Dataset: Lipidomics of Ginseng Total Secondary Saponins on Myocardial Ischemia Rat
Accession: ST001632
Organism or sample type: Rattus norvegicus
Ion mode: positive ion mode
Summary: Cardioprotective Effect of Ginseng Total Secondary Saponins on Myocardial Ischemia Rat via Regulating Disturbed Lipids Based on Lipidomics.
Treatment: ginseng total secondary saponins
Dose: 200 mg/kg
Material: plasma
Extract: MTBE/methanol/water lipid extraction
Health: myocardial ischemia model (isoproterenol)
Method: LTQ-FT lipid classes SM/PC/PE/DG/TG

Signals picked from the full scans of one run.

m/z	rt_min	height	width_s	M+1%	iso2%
608.385	2.91	1.8e4	5	-	-
870.408	2.92	1.8e4	3	127	-
692.406	2.96	2.0e4	4	-	-
652.412	3.00	1.7e4	3	-	-
736.433	3.03	1.6e4	3	-	-
696.438	3.07	1.7e4	4	-	-
696.538	3.27	8.2e4	6	43	8
701.493	3.28	6.6e4	6	40	6
679.511	3.28	4.9e4	6	42	-
724.569	3.28	1.6e4	6	41	-
650.396	3.30	1.3e4	4	-	-
814.577	3.38	4.8e4	5	37	-
809.622	3.38	4.5e4	4	43	-
792.596	3.38	1.8e4	5	43	-
837.653	3.38	1.4e4	4	-	-
453.344	3.46	1.7e4	4	-	-
599.549	3.70	1.3e4	6	-	-
415.169	3.88	1.9e4	10	27	-
426.321	4.46	1.4e4	3	-	-
435.167	4.77	1.8e4	4	-	-
483.343	4.94	2.4e4	4	24	-
426.321	5.66	2.6e5	9	25	3
834.608	5.66	3.2e4	5	48	-
432.238	5.98	1.7e4	5	-	-
676.234	6.25	2.4e4	11	36	-
616.176	6.25	2.2e4	12	36	-
594.160	6.36	1.1e5	6	34	-
584.397	6.61	1.7e4	5	-	-
468.309	6.95	1.1e5	8	24	-
542.324	7.06	7.9e4	7	31	-
493.389	7.06	1.4e4	10	-	-
518.324	7.16	8.1e4	7	27	-
702.497	7.18	2.4e4	34	-	-
516.306	7.21	1.2e4	4	-	-
814.577	7.23	5.0e4	27	-	-
478.322	7.23	4.4e4	6	27	-
494.324	7.27	5.3e5	8	26	3
516.306	7.27	4.0e4	6	24	-
638.330	7.30	4.4e4	8	25	-
815.581	7.30	2.1e4	28	27	-
701.493	7.32	7.0e4	40	-	-
679.511	7.37	2.7e4	28	-	-
520.325	7.40	2.2e4	7	-	-
496.340	7.40	1.5e4	9	-	-
520.327	7.43	4.7e4	7	28	-
544.325	7.44	3.3e4	5	-	-
574.338	7.44	3.2e4	4	-	-
579.293	7.44	2.3e4	5	-	-
544.354	7.46	1.3e4	5	-	-
482.324	7.47	2.6e5	6	28	-
479.410	7.47	4.7e4	7	28	-
809.622	7.47	3.7e4	22	-	-
544.361	7.49	1.4e4	5	-	-
544.367	7.49	1.3e4	7	-	-
520.330	7.52	4.3e4	5	-	-
697.542	7.52	2.1e4	23	-	-
590.322	7.54	4.8e4	4	-	-
568.340	7.55	9.5e5	7	31	6
542.301	7.58	1.9e4	5	-	-
520.340	7.60	6.2e6	8	27	3
542.322	7.60	1.4e5	8	32	33
1039.673	7.63	3.2e5	7	61	-
1087.674	7.63	2.5e5	7	-	-
546.346	7.63	2.4e5	4	-	-
520.358	7.63	5.9e4	6	-	-
544.355	7.63	4.8e4	7	-	-
521.330	7.63	4.6e4	8	-	-
544.363	7.63	3.6e4	8	-	-
544.303	7.63	3.3e4	7	-	-
520.363	7.63	3.1e4	8	-	-
544.372	7.63	3.0e4	8	-	-
1063.673	7.64	4.9e5	6	53	-
544.325	7.64	1.4e5	4	36	-
520.297	7.64	3.9e4	11	-	-
544.286	7.64	3.7e4	6	-	-
520.351	7.64	3.5e4	11	-	-
520.368	7.64	2.8e4	13	-	-
544.353	7.64	2.6e4	11	-	-
520.305	7.64	2.3e4	9	-	-
544.340	7.67	6.1e6	8	27	3
1088.678	7.67	1.6e5	7	-	-
566.322	7.67	1.3e5	8	37	-
478.293	7.72	5.1e4	5	-	-
496.324	7.73	4.3e4	8	-	-
496.327	7.79	9.6e4	5	34	-
496.412	7.79	1.7e4	9	-	-
991.673	7.81	2.5e5	5	60	22
498.347	7.81	1.1e5	6	-	-
696.538	7.81	4.7e4	6	-	-
496.319	7.81	4.1e4	5	-	-
508.340	7.81	3.8e4	5	-	-
496.315	7.81	3.2e4	8	-	-
496.367	7.81	2.7e4	5	-	-
477.394	7.84	6.0e4	4	-	-
570.355	7.85	1.4e5	6	21	-
519.325	7.96	8.5e4	19	-	-
496.350	7.96	6.4e4	11	-	-
496.327	7.99	2.9e5	4	-	-
496.352	7.99	9.2e4	12	-	-
496.371	7.99	6.6e4	13	-	-
496.262	7.99	4.3e4	13	-	-
497.343	8.00	3.3e6	10	-	-
496.320	8.00	1.3e5	11	-	-
496.312	8.00	6.9e4	13	-	-
991.672	8.02	2.9e6	7	50	19
496.402	8.02	4.2e4	10	-	-
496.288	8.02	4.1e4	10	-	-
496.390	8.02	3.5e4	10	-	-
496.299	8.03	8.0e4	10	-	-
496.309	8.03	5.6e4	11	-	-
496.379	8.03	5.4e4	12	-	-
992.630	8.05	5.9e4	5	-	-
496.340	8.06	1.4e7	10	-	-
498.347	8.06	3.5e5	11	-	-
518.322	8.08	2.8e5	8	-	-
546.356	8.14	9.7e4	16	38	-
696.538	8.17	5.9e4	5	-	-
570.355	8.17	3.9e4	5	-	-
701.493	8.20	3.2e4	7	-	-
814.576	8.21	1.9e4	5	-	-
679.511	8.23	2.2e4	5	-	-
426.358	8.26	6.3e4	8	-	-
522.331	8.26	2.1e4	11	-	-
522.326	8.27	1.7e4	11	-	-
522.355	8.32	4.3e6	9	26	3
544.337	8.32	2.0e5	11	24	-
1043.704	8.32	1.6e5	5	56	-
480.309	8.38	3.0e4	7	-	-
482.361	8.39	3.9e5	5	25	-
480.345	8.39	7.8e4	8	32	18
420.259	8.45	1.8e5	7	25	-
403.233	8.45	1.5e5	6	21	-
827.440	8.45	1.2e5	6	39	-
425.215	8.45	6.8e4	7	18	-
822.484	8.45	4.3e4	5	-	-
572.371	8.45	4.1e4	7	-	-
843.413	8.45	3.2e4	4	-	-
448.291	8.47	4.9e4	7	-	-
471.270	8.47	2.7e4	9	-	-
477.394	8.48	1.5e4	5	-	-
510.355	8.56	6.5e5	7	27	3
532.338	8.56	4.1e4	8	-	-
548.371	8.59	1.5e5	6	31	-
421.263	8.61	1.5e4	9	-	-
814.577	8.64	4.9e4	24	45	-
508.376	8.65	2.9e5	7	28	-
530.358	8.65	1.9e4	6	-	-
618.361	8.67	3.1e4	7	31	-
506.361	8.67	1.5e4	8	-	-
425.215	8.68	3.0e4	8	-	-
701.493	8.78	7.1e4	23	38	-
536.371	8.78	2.8e4	9	-	-
524.357	8.81	2.7e4	4	-	-
680.514	8.81	1.3e4	9	-	-
697.541	8.83	2.2e4	29	-	-
524.356	8.86	8.6e4	5	-	-
524.446	8.89	1.6e4	6	-	-
1047.735	8.90	2.3e5	5	48	-
524.387	8.90	4.7e4	5	-	-
524.341	8.90	3.7e4	5	-	-
679.511	8.98	3.2e4	31	-	-
810.626	8.98	2.8e4	4	-	-
482.324	8.99	5.2e4	5	-	-
524.371	9.07	2.0e7	9	26	3
1047.682	9.07	1.4e5	6	65	-
1047.735	9.10	2.7e6	7	56	16
524.357	9.10	3.2e5	6	28	-
524.352	9.10	1.6e5	13	23	-
524.402	9.10	8.6e4	9	-	-
524.320	9.10	6.2e4	6	-	-
524.332	9.10	5.4e4	8	-	-
524.316	9.10	5.3e4	11	-	-
524.420	9.11	6.3e4	8	-	-
524.408	9.11	6.2e4	10	-	-
524.412	9.13	6.6e4	9	-	-
524.335	9.13	5.5e4	10	-	-
524.428	9.14	3.3e4	4	-	-
1005.690	9.17	8.9e4	5	-	-
546.353	9.19	4.4e5	7	23	-
482.324	9.19	2.9e5	5	28	-
550.387	9.28	3.2e5	6	31	-
448.291	9.38	1.6e4	10	-	-
510.392	9.45	9.8e4	7	26	-
508.376	9.46	3.9e4	6	-	-
532.374	9.46	3.5e4	5	-	-
560.368	9.48	6.8e4	10	35	-
517.371	9.51	1.4e4	6	-	-
456.368	9.54	1.3e4	6	-	-
420.259	9.55	3.8e4	33	-	-
538.387	9.58	2.3e5	15	30	-
466.329	9.58	1.8e4	5	-	-
480.157	9.62	2.2e4	7	-	-
448.291	9.62	1.5e4	7	-	-
560.369	9.74	2.9e4	6	-	-
816.584	9.74	1.6e4	11	-	-
574.384	9.77	2.7e4	5	-	-
546.353	9.79	1.1e5	6	34	-
814.577	9.79	1.1e5	11	52	-
702.496	9.79	5.9e4	11	31	-
518.322	9.79	3.5e4	5	-	-
927.662	9.79	2.7e4	7	-	-
496.340	9.79	1.7e4	8	-	-
403.233	9.83	3.5e4	33	-	-
471.270	9.97	1.3e4	13	-	-
705.343	9.99	3.7e4	4	-	-
425.215	9.99	2.1e4	12	-	-
654.331	10.00	8.2e4	5	30	-
439.133	10.00	3.0e4	7	-	-
815.337	10.00	2.8e4	4	-	-
448.290	10.00	2.1e4	12	-	-
507.171	10.00	1.7e4	7	-	-
552.402	10.04	1.2e5	8	29	-
876.662	10.13	1.2e4	4	-	-
578.418	10.16	1.6e5	5	29	-
524.371	10.18	1.2e5	7	32	-
600.400	10.18	2.1e4	5	-	-
408.308	10.19	2.5e4	6	-	-
546.353	10.19	2.4e4	4	-	-
496.340	10.22	4.2e4	8	-	-
420.259	10.24	3.8e4	39	39	-
696.538	10.25	8.6e4	18	45	-
809.622	10.25	7.2e4	17	44	-
700.557	10.25	1.8e4	4	-	-
749.447	10.33	2.2e4	6	-	-
536.407	10.33	1.4e4	6	-	-
538.423	10.35	7.2e4	6	36	-
604.434	10.35	2.1e4	8	-	-
560.405	10.36	5.3e4	4	-	-
701.493	10.38	2.1e5	11	36	7
814.577	10.38	1.9e5	6	41	10
546.353	10.38	4.5e4	6	-	-
927.662	10.38	2.8e4	6	76	-
566.418	10.41	2.9e4	6	-	-
496.376	10.41	2.3e4	4	-	-
733.453	10.48	6.2e4	5	52	-
680.515	10.48	1.8e4	51	-	-
793.598	10.48	1.4e4	34	-	-
717.458	10.58	2.0e5	6	42	8
471.270	10.59	1.5e4	13	-	-
619.481	10.61	1.5e4	7	-	-
425.215	10.66	2.7e4	15	-	-
554.176	10.67	6.2e4	7	29	26
448.291	10.70	1.4e4	22	-	-
580.434	10.78	6.1e4	7	36	-
992.746	10.78	1.6e4	5	-	-
948.720	10.80	2.0e4	7	59	-
493.400	10.81	5.0e4	11	-	-
559.418	10.81	4.5e4	7	32	-
470.420	10.81	3.4e4	9	27	-
606.449	10.83	5.2e4	7	34	-
904.693	10.83	2.6e4	6	-	-
589.428	10.83	2.0e4	8	-	-
860.667	10.84	2.6e4	7	51	-
494.403	10.86	1.7e4	7	-	-
463.318	10.86	1.4e4	7	-	-
483.416	10.88	2.0e4	9	-	-
447.345	10.89	6.0e4	9	25	-
837.621	10.89	2.8e4	6	35	-
814.577	10.91	4.9e4	7	-	-
816.640	10.91	3.0e4	6	-	-
442.389	10.92	1.7e5	11	30	-
772.614	10.92	3.4e4	5	-	-
809.622	10.94	7.3e4	7	51	14
403.233	10.94	3.5e4	47	-	-
792.595	10.94	3.0e4	8	-	-
496.340	10.94	2.5e4	6	-	-
492.404	10.94	1.7e4	6	-	-
524.371	10.95	5.2e4	6	26	-
728.588	10.95	3.8e4	5	-	-
429.240	11.00	5.9e4	10	-	-
684.562	11.00	3.7e4	5	-	-
492.405	11.00	3.2e4	7	-	-
810.536	11.00	2.4e4	13	-	-
798.588	11.01	1.0e6	5	52	15
803.543	11.01	7.8e5	5	48	14
413.266	11.01	1.6e5	7	28	-
819.517	11.01	1.1e5	6	63	-
436.342	11.01	6.9e4	7	31	-
408.311	11.03	1.1e5	5	-	-
459.322	11.03	7.4e4	5	36	-
454.293	11.03	6.8e4	8	27	-
640.536	11.03	3.0e4	5	-	-
520.436	11.03	1.4e4	18	-	-
675.676	11.04	3.5e5	4	46	-
728.619	11.04	1.6e5	4	56	-
478.389	11.04	2.4e4	15	-	-
826.619	11.04	2.3e4	6	-	-
640.441	11.06	4.3e4	4	-	-
594.450	11.07	2.5e4	6	-	-
544.436	11.07	2.4e4	4	-	-
815.491	11.20	2.7e4	39	-	-
448.290	11.20	1.3e4	6	-	-
512.468	11.20	1.3e4	6	-	-
835.521	11.26	2.6e4	4	67	-
598.431	11.28	5.4e4	6	43	-
541.355	11.35	6.0e4	5	27	-
490.345	11.35	4.4e4	5	-	-
518.376	11.35	1.4e4	6	-	-
608.465	11.37	9.1e4	8	38	-
628.195	11.42	8.6e4	6	39	25
634.481	11.43	4.1e4	5	-	-
719.570	11.46	1.6e4	6	-	-
831.573	11.54	1.5e4	9	-	-
459.322	11.54	1.3e4	8	-	-
419.316	11.54	1.3e4	9	-	-
801.552	11.56	9.1e4	6	58	-
717.553	11.63	4.0e4	6	-	-
425.215	11.63	2.5e4	24	-	-
622.481	11.65	1.6e4	6	-	-
798.562	11.65	1.3e4	5	-	-
828.554	11.67	7.0e4	5	60	-
524.371	11.67	1.9e4	18	-	-
675.543	11.68	2.4e5	6	44	-
810.626	11.68	3.9e4	5	-	-
878.569	11.70	6.1e4	5	48	-
601.465	11.70	1.8e4	6	-	-
814.578	11.71	4.8e4	5	45	-
702.496	11.71	1.8e4	16	-	-
775.575	11.73	1.2e5	5	55	-
778.538	11.74	1.2e5	5	35	-
701.558	11.76	3.1e6	5	38	8
780.554	11.76	2.5e5	5	49	-
723.541	11.76	1.4e5	5	44	-
620.488	11.76	4.8e4	8	39	-
626.463	11.76	4.1e4	5	-	-
806.572	11.79	5.1e4	5	59	-
900.560	11.80	4.1e4	5	-	-
854.569	11.82	8.8e5	5	52	15
804.554	11.82	3.3e5	7	56	8
876.551	11.82	3.5e4	4	-	-
420.259	11.82	3.4e4	10	-	-
680.515	11.82	2.7e4	17	-	-
754.538	11.88	1.7e5	5	53	-
727.575	11.88	3.3e4	6	-	-
403.232	11.91	4.7e4	6	-	-
730.538	11.92	4.0e5	5	39	-
689.559	11.92	2.2e5	5	32	-
428.410	11.92	2.0e5	4	-	-
809.622	11.92	1.1e5	16	41	-
856.585	11.92	7.5e4	5	-	-
830.569	11.94	2.5e6	5	53	14
876.560	11.94	9.3e5	5	42	13
780.553	11.94	6.3e5	8	54	-
792.554	11.94	1.2e5	5	55	-
679.511	11.94	7.7e4	12	-	-
531.408	11.94	7.0e4	5	-	-
415.284	11.94	5.9e4	4	-	-
798.587	11.94	3.1e4	8	-	-
852.559	11.97	4.0e5	4	46	-
756.554	11.98	1.1e6	7	47	9
697.541	11.98	6.2e4	16	-	-
702.213	12.00	1.6e5	9	52	-
806.631	12.00	4.4e4	4	-	-
902.576	12.01	1.3e5	6	74	-
719.569	12.01	9.3e4	4	-	-
782.568	12.04	3.5e6	4	46	12
768.554	12.04	3.4e5	4	-	-
696.538	12.04	1.3e5	24	-	-
878.576	12.04	1.2e5	4	-	-
809.622	12.04	1.2e5	5	-	-
806.725	12.07	2.4e4	9	-	-
828.552	12.09	7.4e4	13	-	-
744.554	12.10	2.5e5	5	46	-
806.569	12.12	8.5e6	6	46	13
403.284	12.12	2.1e5	5	51	-
807.605	12.12	6.3e4	13	-	-
703.574	12.13	7.4e6	6	36	7
832.585	12.16	6.5e5	5	54	17
706.538	12.16	9.8e4	4	-	-
725.557	12.16	5.4e4	4	-	-
729.590	12.19	3.0e5	4	50	-
732.553	12.21	2.6e5	5	-	-
782.568	12.24	1.1e7	5	45	11
904.591	12.24	8.2e5	5	49	19
758.568	12.30	1.5e7	5	41	10
808.585	12.30	9.8e5	13	51	13
784.584	12.36	2.9e6	5	49	12
760.547	12.36	3.4e4	4	-	-
796.585	12.40	5.7e5	4	55	-
766.574	12.40	5.4e5	4	48	-
906.608	12.40	1.3e5	4	-	-
746.569	12.40	9.6e4	4	-	-
834.599	12.45	8.6e6	5	50	13
768.590	12.45	9.6e5	6	55	14
772.585	12.46	5.5e5	5	47	-
417.300	12.46	2.3e5	4	-	-
856.582	12.46	1.0e5	4	-	-
794.606	12.49	8.4e5	4	46	10
744.590	12.49	2.1e5	4	-	-
776.231	12.49	1.3e5	4	-	-
809.621	12.51	6.7e4	19	-	-
734.569	12.52	2.4e6	4	44	10
731.606	12.52	1.3e6	5	41	-
836.617	12.55	7.3e5	4	45	-
760.585	12.57	3.4e6	6	45	14
810.599	12.58	1.7e7	5	47	11
405.300	12.58	4.9e5	5	41	-
832.582	12.58	1.1e5	4	-	-
809.653	12.63	1.0e5	8	-	-
786.648	12.63	6.6e4	10	-	-
